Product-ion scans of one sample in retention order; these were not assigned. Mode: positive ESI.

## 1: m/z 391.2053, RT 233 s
391.206: 100; 389.248: 44; 389.191: 27
139.074: 15; 173.099: 14; 267.085: 13
205.084: 11; 181.124: 11; 159.082: 10
335.197: 10; 355.213: 10; 217.096: 10
245.138: 10; 137.077: 10; 290.171: 9
372.203: 9; 297.135: 9; 353.221: 9
205.128: 9; 253.074: 9; 111.083: 8
300.175: 8

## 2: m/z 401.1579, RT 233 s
382.228: 100; 367.208: 82; 401.156: 75
216.139: 61; 383.251: 59; 399.194: 57
365.196: 57; 187.074: 52; 121.103: 51
111.076: 47; 183.103: 47; 383.205: 46
399.250: 45; 157.089: 45; 137.095: 42
217.085: 42; 281.139: 39; 233.150: 39
245.141: 38; 148.058: 38; 399.122: 37
113.057: 37

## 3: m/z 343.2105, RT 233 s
327.186: 100; 325.198: 88; 99.045: 81
101.061: 77; 133.066: 72; 143.106: 66
240.158: 59; 149.096: 58; 267.158: 58
309.201: 51; 139.072: 50; 247.154: 46
310.695: 46; 291.187: 46; 341.093: 45
183.087: 45; 320.090: 45; 242.093: 43
191.142: 42; 153.095: 42; 256.136: 42
278.061: 42

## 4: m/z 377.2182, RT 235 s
245.138: 100; 359.204: 84; 125.060: 74
205.121: 73; 375.172: 71; 167.071: 56
375.096: 56; 155.103: 50; 360.205: 49
110.096: 48; 195.073: 45; 241.126: 44
143.108: 43; 107.087: 42; 199.132: 42
256.114: 36; 303.200: 36; 171.103: 35
243.146: 35; 203.064: 34; 251.086: 33
335.231: 33

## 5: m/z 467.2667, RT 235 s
467.266: 100; 139.049: 29; 465.254: 28
449.260: 23; 185.086: 14; 309.167: 12
447.258: 11; 197.120: 11; 211.138: 11
448.241: 10; 264.121: 10; 249.125: 10
294.149: 10; 366.073: 10; 114.096: 10
322.125: 9; 265.039: 9; 222.106: 9
169.066: 9; 125.096: 9; 133.084: 9
113.059: 9

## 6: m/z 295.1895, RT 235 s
209.114: 100; 279.200: 100; 237.088: 95
279.155: 90; 84.047: 80; 210.119: 76
277.216: 70; 127.081: 68; 125.096: 66
186.126: 65; 277.182: 63; 155.100: 60
137.060: 59; 244.120: 59; 273.140: 59
131.088: 58; 195.123: 58; 177.130: 57
214.043: 57; 235.189: 57; 145.060: 54
168.113: 54

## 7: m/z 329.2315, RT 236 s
295.186: 100; 127.110: 53; 209.117: 45
327.726: 36; 123.078: 34; 259.162: 34
311.190: 31; 275.196: 29; 229.070: 29
125.096: 29; 155.109: 26; 183.120: 26
293.209: 26; 320.194: 26; 83.056: 26
225.104: 25; 121.020: 25; 233.118: 25
306.916: 24; 198.123: 22; 171.101: 22
293.174: 22

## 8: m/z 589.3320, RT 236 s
589.331: 100; 335.179: 19; 143.104: 14
207.064: 14; 357.185: 14; 295.188: 14
571.318: 13; 186.118: 13; 303.165: 12
336.213: 12; 361.164: 11; 363.160: 11
491.949: 11; 195.107: 10; 271.174: 10
587.286: 10; 135.045: 10; 165.075: 10
500.007: 10; 587.765: 10; 120.084: 10
125.096: 10

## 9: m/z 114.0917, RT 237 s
114.091: 100; 114.017: 10; 113.057: 10
113.963: 8; 114.129: 3

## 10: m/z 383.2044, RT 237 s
105.069: 100; 303.158: 79; 381.193: 71
111.083: 68; 141.088: 64; 223.135: 63
290.206: 62; 381.212: 60; 348.187: 58
349.199: 56; 209.115: 56; 267.160: 56
189.130: 55; 197.104: 54; 301.095: 52
351.215: 51; 245.159: 50; 365.194: 50
161.097: 49; 99.043: 48; 283.144: 48
331.218: 48

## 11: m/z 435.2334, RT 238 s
435.236: 100; 433.219: 22; 263.127: 19
165.089: 17; 177.055: 16; 415.137: 15
211.090: 14; 109.065: 12; 290.140: 11
209.114: 11; 183.076: 11; 167.103: 11
265.138: 10; 355.684: 10; 293.132: 10
417.246: 10; 233.075: 10; 133.107: 9
185.086: 9; 205.090: 9; 394.929: 9
299.208: 9

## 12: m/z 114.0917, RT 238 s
114.091: 100; 97.066: 6; 85.067: 4

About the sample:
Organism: Homo sapiens
Acquired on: maXis
This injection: material: skin of right hand
Data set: Amazon urbanization skin and environmental samples
Tags: Amazon, skin, environment, urbanization
MassIVE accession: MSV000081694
